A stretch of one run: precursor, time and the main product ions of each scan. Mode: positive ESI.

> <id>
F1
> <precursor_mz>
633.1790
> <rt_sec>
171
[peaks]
(633.1792, 100)
(487.1316, 1)
(484.1135, 1)
(483.1100, 4)
(476.1248, 2)
(436.2292, 1)
(395.0687, 3)
(377.0582, 2)
(359.0394, 2)
(337.0528, 2)
(332.1042, 2)
(331.1006, 16)
(331.0667, 1)
(325.0677, 4)
(304.0933, 3)
(303.0866, 7)
(287.0152, 1)
(284.1223, 3)
(263.0552, 1)
(245.1272, 2)
(201.1267, 1)
(199.1068, 1)
(188.0736, 2)
(183.1128, 1)
(153.0186, 3)
(136.0791, 1)
(128.0880, 1)
(86.0972, 3)
//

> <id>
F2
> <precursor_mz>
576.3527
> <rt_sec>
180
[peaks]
(519.2294, 10)
(517.8182, 9)
(461.2686, 31)
(447.2717, 27)
(439.7249, 10)
(426.2440, 11)
(416.2262, 13)
(414.2306, 12)
(406.2314, 9)
(405.2305, 36)
(404.7276, 100)
(391.2255, 19)
(390.7301, 43)
(372.0931, 12)
(332.1951, 18)
(303.1520, 9)
(302.1517, 43)
(274.1232, 13)
(272.9839, 9)
(271.1826, 9)
(231.1719, 89)
(211.1473, 12)
(187.1048, 10)
(187.0802, 10)
(183.1467, 20)
(154.0561, 10)
(115.0877, 14)
(86.0968, 76)
//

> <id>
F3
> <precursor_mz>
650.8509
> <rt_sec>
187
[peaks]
(609.3408, 11)
(595.3240, 5)
(594.3228, 14)
(463.2599, 7)
(366.2237, 4)
(365.2192, 15)
(338.2278, 6)
(337.2222, 20)
(301.1974, 7)
(300.1925, 27)
(261.1264, 4)
(252.1360, 5)
(245.1325, 5)
(235.1468, 4)
(231.1164, 9)
(230.1132, 100)
(217.1333, 4)
(213.0882, 10)
(202.1259, 4)
(201.1229, 24)
(183.1460, 5)
(173.1274, 19)
(155.0809, 4)
//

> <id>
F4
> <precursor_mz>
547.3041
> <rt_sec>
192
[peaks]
(454.2269, 14)
(435.2792, 13)
(415.0080, 10)
(399.1976, 22)
(363.1203, 10)
(355.1549, 10)
(337.2289, 22)
(299.1400, 40)
(281.1239, 18)
(280.9531, 10)
(271.0760, 11)
(245.1244, 21)
(244.1280, 100)
(227.1019, 28)
(213.1540, 12)
(212.1050, 10)
(207.0539, 10)
(201.1337, 12)
(185.1681, 24)
(183.1492, 14)
(167.0867, 11)
(159.0865, 11)
(155.0793, 19)
(147.0766, 25)
(136.0756, 27)
(110.0714, 15)
(86.0977, 19)
(84.0432, 22)
//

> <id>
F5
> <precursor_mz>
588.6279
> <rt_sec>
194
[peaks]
(581.8006, 4)
(567.7700, 5)
(554.7505, 5)
(541.7791, 5)
(541.2769, 5)
(529.2479, 13)
(515.7554, 7)
(465.2275, 6)
(459.2149, 11)
(300.1930, 12)
(263.1462, 7)
(261.1240, 5)
(245.1336, 8)
(244.1267, 18)
(235.1470, 6)
(227.1014, 5)
(217.1309, 6)
(202.1288, 9)
(201.1225, 32)
(174.1320, 6)
(173.1283, 100)
(147.0749, 10)
(136.0755, 25)
(129.1070, 5)
(128.1065, 11)
(120.0819, 6)
(86.0947, 16)
//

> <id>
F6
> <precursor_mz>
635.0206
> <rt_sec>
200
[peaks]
(612.8670, 5)
(587.8381, 5)
(587.3611, 5)
(587.3148, 5)
(441.3090, 4)
(422.1780, 5)
(421.1759, 15)
(292.1296, 50)
(275.1031, 13)
(258.1089, 4)
(253.1553, 4)
(231.1715, 14)
(230.1088, 5)
(197.1309, 6)
(182.0978, 7)
(181.0970, 52)
(169.1339, 5)
(147.0433, 6)
(137.0779, 13)
(136.0751, 100)
(107.0510, 4)
(101.0684, 4)
(87.0986, 5)
(86.0962, 17)
//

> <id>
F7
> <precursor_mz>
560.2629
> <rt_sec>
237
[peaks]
(560.2635, 100)
(558.2460, 1)
(557.2510, 3)
(556.2550, 1)
(542.2566, 2)
(540.2460, 1)
(532.2090, 1)
(524.2466, 1)
(498.5756, 1)
(479.2268, 2)
(428.8067, 1)
(395.1828, 2)
(366.0668, 2)
(338.2705, 2)
(337.2447, 2)
(330.0144, 2)
(308.8471, 2)
(302.1633, 2)
(288.9244, 2)
(280.0257, 1)
(247.1248, 1)
(228.1099, 2)
(195.0819, 1)
(190.7818, 1)
(190.0815, 1)
(172.9598, 2)
(132.1035, 1)
(115.0730, 2)
//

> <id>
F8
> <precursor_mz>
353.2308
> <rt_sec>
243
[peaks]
(353.2292, 100)
(333.1690, 9)
(317.2021, 6)
(313.2132, 6)
(305.0205, 7)
(287.0768, 9)
(269.0581, 13)
(268.8707, 6)
(256.8620, 10)
(254.1455, 8)
(244.0462, 14)
(226.8832, 11)
(224.0421, 7)
(220.0244, 7)
(214.9095, 8)
(213.1598, 7)
(212.9864, 7)
(208.9685, 7)
(202.9052, 8)
(185.1339, 10)
(180.0336, 8)
(177.0431, 7)
(155.0856, 10)
(148.9364, 9)
(148.8975, 7)
(146.9917, 6)
(144.0591, 8)
(132.9842, 8)
//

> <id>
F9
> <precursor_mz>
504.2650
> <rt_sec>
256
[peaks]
(504.2693, 100)
(488.2339, 7)
(464.1683, 10)
(460.2903, 6)
(458.2541, 7)
(443.7644, 10)
(443.2136, 8)
(415.1004, 9)
(414.9951, 9)
(381.8381, 11)
(367.0770, 6)
(364.9210, 10)
(361.1819, 7)
(348.9665, 9)
(335.1065, 6)
(329.2073, 7)
(313.2686, 9)
(305.0713, 8)
(296.1513, 6)
(222.0012, 10)
(197.1285, 8)
(195.0082, 7)
(179.9195, 9)
(177.0520, 7)
(172.9544, 9)
(168.9422, 13)
(133.0823, 7)
(90.9755, 8)
//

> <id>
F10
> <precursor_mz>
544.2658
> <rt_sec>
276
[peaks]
(544.2711, 100)
(508.2473, 7)
(486.7773, 7)
(430.7306, 10)
(430.1975, 8)
(389.1308, 9)
(376.8706, 9)
(374.2751, 8)
(366.9792, 8)
(359.8964, 12)
(344.9285, 7)
(341.0981, 7)
(330.7896, 8)
(324.9722, 7)
(321.1634, 9)
(321.1372, 11)
(319.1473, 8)
(315.1532, 7)
(313.1787, 9)
(296.9311, 7)
(295.8977, 11)
(222.1367, 10)
(200.9738, 8)
(200.9513, 8)
(163.0351, 10)
(130.0857, 10)
(128.9524, 7)
(115.9631, 8)
//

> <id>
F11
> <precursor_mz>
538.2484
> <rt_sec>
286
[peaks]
(538.2515, 100)
(524.2544, 5)
(522.2267, 3)
(521.2713, 10)
(520.2490, 23)
(506.1917, 4)
(504.2666, 4)
(504.2241, 4)
(503.2341, 4)
(502.2370, 9)
(494.2695, 5)
(484.2040, 4)
(476.0126, 4)
(418.0919, 4)
(385.9859, 3)
(354.1971, 4)
(336.8785, 3)
(307.0795, 5)
(262.0939, 6)
(255.0518, 4)
(253.1528, 4)
(210.9256, 6)
(200.8943, 4)
(184.0761, 4)
(169.1324, 4)
(120.0779, 4)
(104.1071, 5)
(82.0726, 6)
//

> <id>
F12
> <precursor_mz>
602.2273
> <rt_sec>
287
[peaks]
(599.2217, 13)
(599.1757, 10)
(576.2218, 8)
(560.2301, 12)
(549.4431, 10)
(546.2596, 12)
(545.2690, 47)
(544.2661, 100)
(526.1971, 9)
(522.1906, 9)
(469.2806, 12)
(464.2965, 10)
(423.8065, 13)
(408.8953, 8)
(369.2323, 14)
(355.1554, 8)
(347.1964, 11)
(346.8818, 14)
(341.2588, 8)
(285.1172, 13)
(256.9985, 9)
(251.0580, 8)
(234.9044, 8)
(216.0820, 16)
(175.1191, 12)
(174.9538, 14)
(140.9940, 10)
(115.9653, 9)
//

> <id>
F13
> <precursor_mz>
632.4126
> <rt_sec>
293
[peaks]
(483.2618, 6)
(466.2545, 9)
(465.2535, 27)
(447.2423, 17)
(432.2776, 5)
(431.2758, 18)
(419.2596, 5)
(374.2760, 8)
(373.2739, 29)
(357.2678, 8)
(356.2668, 27)
(355.2635, 100)
(337.2528, 5)
//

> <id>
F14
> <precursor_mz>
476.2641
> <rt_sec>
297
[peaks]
(473.3107, 21)
(471.2741, 7)
(466.2425, 9)
(465.2522, 95)
(457.2809, 7)
(456.2461, 8)
(447.2426, 54)
(435.2599, 9)
(433.2858, 17)
(432.2832, 10)
(431.2901, 14)
(429.2327, 8)
(401.7491, 9)
(379.1636, 7)
(373.0491, 14)
(368.2862, 7)
(356.2650, 21)
(355.2620, 100)
(343.1229, 13)
(324.3121, 8)
(195.1443, 8)
(195.1065, 8)
(185.0591, 9)
(166.8563, 11)
(149.0069, 8)
(147.1144, 10)
(147.0811, 10)
(105.0663, 8)
//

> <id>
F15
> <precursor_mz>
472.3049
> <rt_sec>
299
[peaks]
(472.3094, 68)
(455.2967, 10)
(454.2739, 11)
(447.2383, 13)
(435.2395, 8)
(432.2827, 23)
(431.2793, 100)
(431.0719, 8)
(430.4581, 11)
(429.2901, 19)
(421.2262, 9)
(395.2462, 7)
(387.0351, 9)
(358.8638, 7)
(356.2637, 8)
(355.2150, 11)
(353.8075, 8)
(340.0806, 10)
(334.0598, 11)
(324.8724, 9)
(281.1151, 7)
(262.0834, 11)
(171.1099, 9)
(159.1136, 8)
(128.9515, 9)
(107.0889, 12)
(98.0244, 8)
(93.0712, 9)
//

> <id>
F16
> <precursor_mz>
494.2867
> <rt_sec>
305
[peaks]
(494.2852, 100)
(492.3864, 7)
(479.3426, 8)
(476.2673, 7)
(475.3096, 5)
(466.2570, 4)
(453.2628, 9)
(434.2108, 5)
(412.2375, 5)
(395.2571, 5)
(359.2157, 5)
(358.2007, 4)
(337.2769, 8)
(302.9612, 8)
(301.1124, 4)
(295.1776, 7)
(292.8474, 5)
(253.1910, 6)
(248.9178, 8)
(184.0776, 6)
(155.0081, 7)
(120.0822, 6)
(119.9998, 13)
//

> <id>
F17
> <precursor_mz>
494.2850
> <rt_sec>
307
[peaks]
(494.2865, 100)
(466.2476, 5)
(465.2497, 5)
(453.2590, 4)
(412.8065, 4)
(411.2281, 4)
(394.9070, 5)
(331.0726, 4)
(318.8772, 4)
(316.9208, 4)
(267.1328, 5)
(220.9345, 7)
(207.0181, 4)
(186.9159, 4)
(184.0727, 40)
(170.0641, 4)
(163.0359, 5)
(162.9189, 4)
(143.0010, 4)
(140.0690, 7)
(128.9505, 10)
(125.0004, 6)
(104.1088, 10)
(90.9774, 12)
(86.0979, 8)
(84.0890, 4)
(82.9439, 8)
(80.9471, 9)
//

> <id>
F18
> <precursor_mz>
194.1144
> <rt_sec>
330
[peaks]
(168.0681, 5)
(163.0584, 7)
(150.1048, 8)
(137.9614, 6)
(137.1107, 9)
(136.0474, 5)
(135.0438, 100)
(132.0348, 14)
(120.9618, 8)
(107.0479, 58)
(95.0451, 11)
(84.0765, 7)
//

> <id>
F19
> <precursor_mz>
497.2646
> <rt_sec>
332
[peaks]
(457.1050, 8)
(440.2101, 8)
(438.2000, 19)
(437.1974, 100)
(427.0563, 8)
(374.8682, 8)
(346.7992, 8)
(340.9893, 8)
(305.2096, 9)
(296.9022, 10)
(295.0814, 9)
(269.0638, 13)
(258.8194, 8)
(253.2721, 12)
(241.0528, 13)
(229.1188, 8)
(222.8767, 8)
(188.9263, 9)
(185.0071, 8)
(184.0719, 40)
(162.9766, 16)
(154.9992, 8)
(142.9987, 7)
(140.0725, 14)
(128.9515, 9)
(124.9947, 25)
(98.9779, 8)
(83.0598, 16)
//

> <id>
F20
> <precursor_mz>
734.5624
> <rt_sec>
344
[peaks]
(734.5612, 10)
(648.9373, 8)
(644.0266, 6)
(604.7260, 7)
(594.0161, 6)
(542.1495, 6)
(529.1677, 6)
(508.8659, 6)
(482.8725, 6)
(482.8338, 6)
(443.7656, 9)
(434.8984, 6)
(429.1707, 8)
(412.8776, 7)
(398.9717, 9)
(397.2469, 8)
(372.8919, 14)
(364.8931, 6)
(339.1627, 6)
(336.9291, 7)
(262.9131, 6)
(185.0778, 10)
(184.0740, 100)
(136.0738, 8)
(128.9527, 12)
(119.9598, 8)
(91.0540, 8)
(86.0953, 7)
//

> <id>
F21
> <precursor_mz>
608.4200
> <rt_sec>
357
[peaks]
(468.2727, 6)
(467.2662, 17)
(450.2616, 9)
(449.2575, 25)
(432.2525, 5)
(431.2474, 7)
(403.2667, 4)
(358.2815, 25)
(357.2794, 100)
(321.2581, 4)
//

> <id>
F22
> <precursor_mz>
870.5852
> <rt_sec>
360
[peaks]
(851.5591, 5)
(715.0302, 6)
(688.0198, 5)
(627.8932, 6)
(580.2065, 5)
(528.8613, 5)
(515.7585, 8)
(479.2981, 16)
(478.2938, 85)
(476.2403, 28)
(475.2381, 56)
(474.2414, 23)
(473.2433, 28)
(465.6983, 5)
(460.2805, 30)
(439.2760, 5)
(438.2625, 8)
(437.2664, 10)
(417.2407, 7)
(416.2898, 9)
(358.8748, 6)
(338.2787, 20)
(337.2731, 100)
(289.1586, 5)
(155.0074, 11)
(120.0826, 5)
(82.9441, 18)
(80.9452, 6)
//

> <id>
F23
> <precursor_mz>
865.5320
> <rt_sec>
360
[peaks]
(861.4985, 5)
(632.1854, 5)
(528.3383, 6)
(479.3032, 6)
(478.2929, 29)
(476.2327, 15)
(475.3057, 4)
(475.2354, 31)
(474.2444, 31)
(473.2404, 100)
(460.2934, 4)
(437.2657, 26)
(338.2751, 9)
(337.2774, 23)
(149.1345, 4)
(120.0822, 5)
(82.9432, 6)
(80.9466, 6)
//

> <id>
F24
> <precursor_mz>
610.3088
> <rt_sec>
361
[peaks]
(607.3970, 6)
(542.3246, 71)
(532.1822, 5)
(502.3427, 6)
(489.2207, 8)
(485.2600, 9)
(484.2491, 32)
(483.2487, 100)
(461.2029, 8)
(450.2647, 10)
(437.1902, 7)
(433.2312, 5)
(430.0327, 6)
(394.7538, 6)
(360.2549, 5)
(339.2772, 6)
(338.2802, 9)
(337.2779, 14)
(312.2137, 6)
(295.9830, 8)
(279.2184, 5)
(240.0944, 7)
(203.0055, 5)
(146.9812, 22)
(128.9551, 13)
(104.1060, 32)
(86.0978, 5)
(80.9468, 5)
//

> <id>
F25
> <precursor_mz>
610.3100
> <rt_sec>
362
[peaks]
(573.2263, 7)
(543.3265, 13)
(542.3206, 21)
(510.9877, 7)
(495.2125, 6)
(489.2233, 6)
(484.2488, 31)
(483.2515, 100)
(462.2174, 6)
(454.3398, 8)
(449.2939, 7)
(437.2658, 7)
(415.2896, 13)
(358.2815, 8)
(337.2755, 12)
(227.1295, 6)
(203.0044, 6)
(199.1471, 9)
(184.9876, 6)
(176.9919, 6)
(172.9867, 8)
(146.9792, 17)
(128.9540, 9)
(123.1149, 6)
(123.0506, 6)
(104.1089, 20)
(90.9754, 7)
(87.1002, 6)
//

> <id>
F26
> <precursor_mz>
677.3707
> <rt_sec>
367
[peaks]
(677.3699, 100)
(573.3039, 7)
(550.3289, 8)
(544.3216, 14)
(543.3157, 8)
(542.3165, 12)
(542.2247, 6)
(518.3250, 12)
(517.8311, 7)
(515.3205, 20)
(450.8301, 7)
(410.9661, 7)
(369.0158, 10)
(362.8498, 6)
(336.9230, 8)
(335.1766, 7)
(326.9223, 10)
(313.2299, 8)
(299.0081, 6)
(288.1530, 8)
(242.9328, 9)
(200.9523, 7)
(183.1486, 7)
(167.1080, 7)
(162.0182, 10)
(141.0986, 9)
(104.1050, 15)
(90.9761, 6)
//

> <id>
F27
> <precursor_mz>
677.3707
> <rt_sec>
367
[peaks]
(677.3718, 100)
(674.3441, 4)
(670.7088, 6)
(664.8574, 5)
(630.1524, 5)
(600.1869, 4)
(545.8858, 4)
(542.3273, 6)
(516.3323, 14)
(515.3095, 11)
(461.8328, 4)
(460.8272, 5)
(448.8575, 4)
(419.1374, 3)
(410.7718, 5)
(368.8617, 6)
(365.8469, 6)
(357.2838, 5)
(306.1659, 3)
(278.8912, 5)
(242.1471, 6)
(204.1353, 5)
(200.9483, 5)
(193.1266, 5)
(178.8988, 6)
(140.9533, 4)
(104.1079, 12)
(81.0318, 5)
//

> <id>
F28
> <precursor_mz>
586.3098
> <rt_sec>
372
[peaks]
(520.3307, 7)
(519.3287, 5)
(518.3257, 30)
(460.2510, 11)
(459.2481, 100)
(437.2133, 7)
(313.2799, 7)
(146.9836, 14)
(104.1074, 48)
(86.0949, 5)
//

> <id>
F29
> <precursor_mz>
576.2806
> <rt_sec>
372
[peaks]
(573.4697, 7)
(561.4203, 4)
(519.3234, 8)
(518.3257, 28)
(478.2573, 4)
(472.2738, 4)
(461.2488, 7)
(460.2506, 27)
(459.2479, 100)
(437.1997, 4)
(431.1906, 4)
(315.3018, 4)
(313.2733, 8)
(296.0497, 4)
(216.9789, 7)
(184.0734, 5)
(146.9800, 6)
(105.1060, 6)
(104.1064, 24)
//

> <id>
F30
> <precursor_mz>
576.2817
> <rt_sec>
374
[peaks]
(574.4860, 33)
(573.4762, 17)
(552.3768, 4)
(519.3266, 5)
(518.3246, 32)
(460.2571, 6)
(459.2492, 100)
(446.7711, 4)
(444.1673, 4)
(438.9987, 4)
(437.2570, 9)
(419.2511, 4)
(419.1892, 4)
(415.3293, 5)
(313.2745, 7)
(312.9436, 5)
(300.0072, 5)
(294.8689, 5)
(168.0665, 5)
(150.0367, 5)
(146.9828, 4)
(104.1069, 37)
(89.9045, 6)
(86.0959, 4)
//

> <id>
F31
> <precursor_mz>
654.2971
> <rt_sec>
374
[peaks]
(567.2910, 6)
(563.1469, 5)
(525.2385, 4)
(520.3441, 5)
(519.3547, 10)
(519.3184, 20)
(518.3152, 31)
(483.2482, 4)
(463.2274, 5)
(461.2640, 5)
(460.2553, 26)
(459.2487, 100)
(430.1617, 5)
(336.9356, 4)
(329.9320, 5)
(313.2711, 19)
(307.0959, 4)
(283.2808, 6)
(282.2767, 4)
(184.0752, 9)
(175.0286, 6)
(174.9525, 5)
(146.9840, 12)
(104.1070, 28)
//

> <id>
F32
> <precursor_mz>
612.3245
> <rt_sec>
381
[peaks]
(545.3408, 25)
(544.3405, 25)
(525.1959, 7)
(487.2690, 9)
(486.2667, 26)
(485.2611, 100)
(463.2245, 10)
(459.2587, 7)
(446.9014, 6)
(418.1715, 6)
(407.2044, 6)
(341.2046, 12)
(340.2852, 9)
(339.2943, 14)
(319.2141, 7)
(292.8777, 5)
(279.1929, 6)
(263.1008, 7)
(234.9211, 8)
(200.9493, 15)
(195.1398, 8)
(185.0803, 8)
(184.0712, 7)
(149.0603, 6)
(146.9826, 14)
(128.9570, 15)
(105.1119, 12)
(104.1076, 72)
//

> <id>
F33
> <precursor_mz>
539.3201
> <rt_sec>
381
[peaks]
(539.3214, 100)
(536.2976, 3)
(522.2366, 4)
(485.2640, 19)
(485.2222, 7)
(483.2514, 13)
(479.2383, 4)
(445.2295, 3)
(397.3536, 3)
(340.3277, 3)
(339.3013, 5)
(305.0506, 4)
(293.1408, 3)
(292.8709, 3)
(266.2693, 3)
(256.2723, 4)
(211.1217, 5)
(200.9529, 30)
(190.1583, 4)
(184.8842, 3)
(184.1447, 4)
(184.0728, 4)
(140.0722, 4)
(130.9583, 4)
(104.1065, 4)
(100.9769, 3)
(90.9792, 4)
(86.0897, 3)
//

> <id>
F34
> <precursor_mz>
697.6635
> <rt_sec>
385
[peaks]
(696.1345, 8)
(659.0140, 7)
(588.5999, 8)
(585.3329, 7)
(574.5180, 9)
(557.3410, 8)
(547.3177, 9)
(518.3210, 12)
(482.8679, 7)
(464.3462, 8)
(458.8553, 7)
(379.1660, 8)
(361.3287, 24)
(360.3272, 100)
(359.8870, 10)
(359.1589, 11)
(358.1986, 11)
(357.1677, 7)
(355.3192, 7)
(336.9297, 11)
(294.2455, 7)
(240.9298, 10)
(226.9534, 54)
(213.1260, 7)
(200.9648, 9)
(188.9162, 7)
(184.0637, 10)
(158.9596, 14)
//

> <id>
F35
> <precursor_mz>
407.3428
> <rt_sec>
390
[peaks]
(407.3424, 100)
(405.3123, 7)
(405.2623, 7)
(384.3877, 3)
(366.3059, 4)
(343.2334, 3)
(339.2016, 11)
(309.0439, 4)
(293.1069, 2)
(291.1323, 4)
(271.0921, 2)
(264.2700, 16)
(216.0516, 4)
(184.0742, 8)
(183.0943, 4)
(182.0916, 5)
(179.1030, 4)
(166.0497, 3)
(133.0626, 4)
(128.9514, 3)
(86.0934, 5)
//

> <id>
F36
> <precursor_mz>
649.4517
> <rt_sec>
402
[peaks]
(649.4482, 61)
(630.8469, 4)
(446.7266, 4)
(377.2611, 4)
(283.2802, 6)
(282.2830, 24)
(265.2715, 21)
(264.2692, 100)
(185.0805, 4)
(184.0763, 6)
(180.9903, 4)
(140.9688, 4)
//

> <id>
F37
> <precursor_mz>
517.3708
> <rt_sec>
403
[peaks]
(517.3705, 100)
(515.2360, 2)
(514.3397, 2)
(498.0613, 2)
(460.2722, 4)
(459.2411, 4)
(457.3265, 2)
(453.2653, 2)
(374.0411, 3)
(351.2107, 2)
(336.9285, 2)
(313.2751, 3)
(284.2796, 3)
(283.2658, 3)
(264.2714, 6)
(249.9193, 2)
(243.0959, 2)
(224.8875, 2)
(211.0599, 2)
(184.0729, 6)
(167.1097, 2)
(158.9714, 3)
(146.9849, 3)
(128.9527, 2)
(120.9836, 3)
(111.1145, 3)
(109.1015, 3)
(75.0138, 2)
//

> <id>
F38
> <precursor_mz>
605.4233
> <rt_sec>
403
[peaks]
(605.4212, 100)
(603.4553, 4)
(602.5504, 6)
(574.3649, 5)
(559.3611, 5)
(537.3831, 9)
(508.1205, 6)
(495.2840, 6)
(403.8474, 7)
(371.0964, 6)
(370.8991, 6)
(356.8522, 6)
(343.9231, 7)
(341.6562, 6)
(336.9279, 6)
(321.2432, 8)
(305.1736, 10)
(297.2377, 8)
(296.3585, 5)
(290.1992, 7)
(276.9520, 6)
(264.9263, 10)
(200.9524, 69)
(185.8887, 6)
(168.9212, 11)
(167.9797, 8)
(145.0569, 6)
(128.9506, 15)
//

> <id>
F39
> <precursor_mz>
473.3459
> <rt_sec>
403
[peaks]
(473.3439, 100)
(470.3823, 2)
(408.3405, 2)
(403.1262, 2)
(401.3139, 2)
(397.1631, 1)
(373.3322, 2)
(310.1717, 1)
(289.0835, 2)
(243.1138, 2)
(213.0598, 1)
(206.9040, 1)
(202.0869, 2)
(200.9514, 13)
(191.0285, 4)
(158.9687, 3)
(149.0424, 2)
(140.9592, 2)
(83.0867, 2)
//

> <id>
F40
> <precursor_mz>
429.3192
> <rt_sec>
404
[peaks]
(429.3187, 100)
(427.1246, 2)
(425.3307, 2)
(369.1888, 2)
(367.3574, 2)
(361.2342, 1)
(358.2329, 2)
(329.0703, 2)
(325.3306, 2)
(320.2964, 2)
(320.1676, 2)
(295.1143, 2)
(265.2656, 2)
(256.2660, 3)
(234.2502, 1)
(231.0243, 2)
(226.9539, 3)
(198.9788, 3)
(184.8852, 4)
(182.8967, 3)
(170.0386, 3)
(165.0491, 2)
(158.9644, 14)
(121.0999, 2)
(111.0447, 3)
(90.9763, 24)
//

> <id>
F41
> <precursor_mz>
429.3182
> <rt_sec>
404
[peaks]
(429.3184, 100)
(389.2249, 5)
(387.1705, 5)
(361.1787, 4)
(348.9652, 7)
(348.3221, 7)
(343.2267, 4)
(332.3267, 4)
(311.2927, 5)
(250.0049, 5)
(244.8720, 5)
(226.9457, 6)
(209.0816, 7)
(184.8856, 7)
(181.0842, 6)
(179.0012, 5)
(176.9754, 8)
(158.9645, 58)
(156.9521, 6)
(141.0662, 7)
(118.0869, 6)
(90.9768, 95)
//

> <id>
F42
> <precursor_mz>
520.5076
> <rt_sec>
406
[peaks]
(517.3693, 20)
(517.2809, 8)
(463.2373, 9)
(460.3479, 10)
(460.2479, 8)
(459.2479, 11)
(437.2191, 7)
(434.3332, 7)
(417.1082, 8)
(385.2726, 8)
(339.2900, 10)
(293.1976, 8)
(282.2797, 8)
(265.2680, 28)
(264.2706, 100)
(256.0001, 7)
(252.2664, 12)
(184.0729, 87)
(180.8956, 7)
(165.0534, 7)
(150.0617, 8)
(146.9826, 9)
(107.0835, 8)
(104.1081, 28)
(98.9854, 9)
(98.1007, 7)
(95.0853, 10)
(86.0953, 10)
//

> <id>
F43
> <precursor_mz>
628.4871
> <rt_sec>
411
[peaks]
(626.3425, 11)
(603.4056, 9)
(582.2491, 12)
(581.3433, 9)
(562.5180, 27)
(561.5068, 73)
(560.4990, 100)
(559.5298, 10)
(515.2648, 10)
(494.4019, 12)
(489.4066, 9)
(487.3660, 10)
(477.2049, 9)
(420.9067, 15)
(407.1758, 9)
(403.2678, 12)
(377.2672, 9)
(357.1472, 9)
(299.1965, 11)
(293.1321, 9)
(283.0162, 11)
(270.2090, 20)
(264.2672, 19)
(252.2683, 21)
(249.0724, 12)
(231.1318, 8)
(216.9212, 27)
(87.0429, 11)
//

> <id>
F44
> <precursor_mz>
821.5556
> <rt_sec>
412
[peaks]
(821.5514, 39)
(819.6958, 5)
(817.6702, 4)
(766.5658, 11)
(764.5833, 6)
(756.5541, 17)
(698.4863, 4)
(697.4832, 7)
(642.5701, 7)
(640.5880, 6)
(638.6122, 6)
(185.0783, 20)
(184.0734, 100)
(146.9808, 9)
(86.0969, 13)
//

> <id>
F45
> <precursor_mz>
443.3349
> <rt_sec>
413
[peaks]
(443.3341, 100)
(441.3567, 5)
(441.2257, 3)
(440.8965, 7)
(440.2774, 4)
(423.2303, 4)
(389.2156, 4)
(375.3201, 4)
(361.0751, 7)
(339.0589, 6)
(305.1292, 4)
(241.1120, 7)
(235.0541, 5)
(184.8685, 4)
(184.0721, 6)
(178.0930, 4)
(175.0400, 5)
(128.9562, 4)
(107.9635, 6)
(99.0409, 4)
(83.0618, 6)
//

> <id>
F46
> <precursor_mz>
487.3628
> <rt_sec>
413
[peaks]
(487.3652, 100)
(485.3868, 9)
(485.3084, 11)
(485.1678, 8)
(485.1165, 12)
(447.3599, 7)
(354.9500, 10)
(352.8022, 7)
(349.2143, 20)
(311.2962, 8)
(306.0729, 6)
(299.2330, 5)
(297.1060, 9)
(283.0216, 8)
(220.1471, 14)
(218.9171, 14)
(199.9913, 9)
(184.8903, 8)
(184.0948, 11)
(174.9060, 9)
(159.1132, 9)
(158.9704, 24)
(138.0451, 5)
(133.0092, 5)
(128.9604, 10)
(90.9776, 17)
//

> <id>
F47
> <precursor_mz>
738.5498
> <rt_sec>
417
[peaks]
(738.5485, 33)
(185.0756, 11)
(184.0730, 100)
(86.0965, 4)
//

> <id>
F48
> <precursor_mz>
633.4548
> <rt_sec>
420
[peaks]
(633.4544, 100)
(631.4522, 5)
(631.3596, 3)
(631.0670, 4)
(629.8928, 4)
(586.5381, 3)
(510.2910, 4)
(426.2862, 5)
(395.2464, 4)
(375.2895, 3)
(362.9109, 4)
(352.9190, 4)
(336.9323, 4)
(294.8627, 4)
(265.2982, 5)
(265.2702, 7)
(264.2676, 25)
(252.2769, 5)
(226.9507, 79)
(202.9015, 4)
(164.9224, 4)
(161.0557, 4)
(158.9632, 19)
(136.1235, 5)
(115.0710, 3)
(90.9768, 18)
(83.0599, 4)
(80.9471, 5)
//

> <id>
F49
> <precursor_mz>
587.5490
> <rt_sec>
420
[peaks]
(587.5452, 100)
(585.8888, 5)
(585.6172, 7)
(584.5910, 10)
(553.3729, 5)
(528.3173, 5)
(523.3442, 5)
(520.1033, 5)
(459.2420, 6)
(455.3168, 6)
(386.9822, 4)
(381.2695, 6)
(320.8622, 4)
(315.1856, 7)
(312.9842, 5)
(310.0095, 5)
(289.0247, 4)
(250.0227, 6)
(247.0350, 5)
(244.9784, 5)
(223.1481, 4)
(215.1044, 5)
(212.1099, 5)
(200.9511, 5)
(192.0761, 5)
(184.8883, 13)
(125.0591, 5)
(90.9775, 6)
//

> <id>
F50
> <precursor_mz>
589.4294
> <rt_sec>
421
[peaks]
(589.4252, 54)
(587.5480, 100)
(325.2093, 6)
(320.8624, 5)
(200.9490, 6)
//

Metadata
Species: Cutibacterium acnes
Instrument: maXis
Method: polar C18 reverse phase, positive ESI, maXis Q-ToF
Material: bacterial culture
Time: 72 h anaerobic incubation
Extract: methanol
Strain: Propionibacterium acnes HL050PA1
Medium: fecal culture medium with bile salts
Dataset: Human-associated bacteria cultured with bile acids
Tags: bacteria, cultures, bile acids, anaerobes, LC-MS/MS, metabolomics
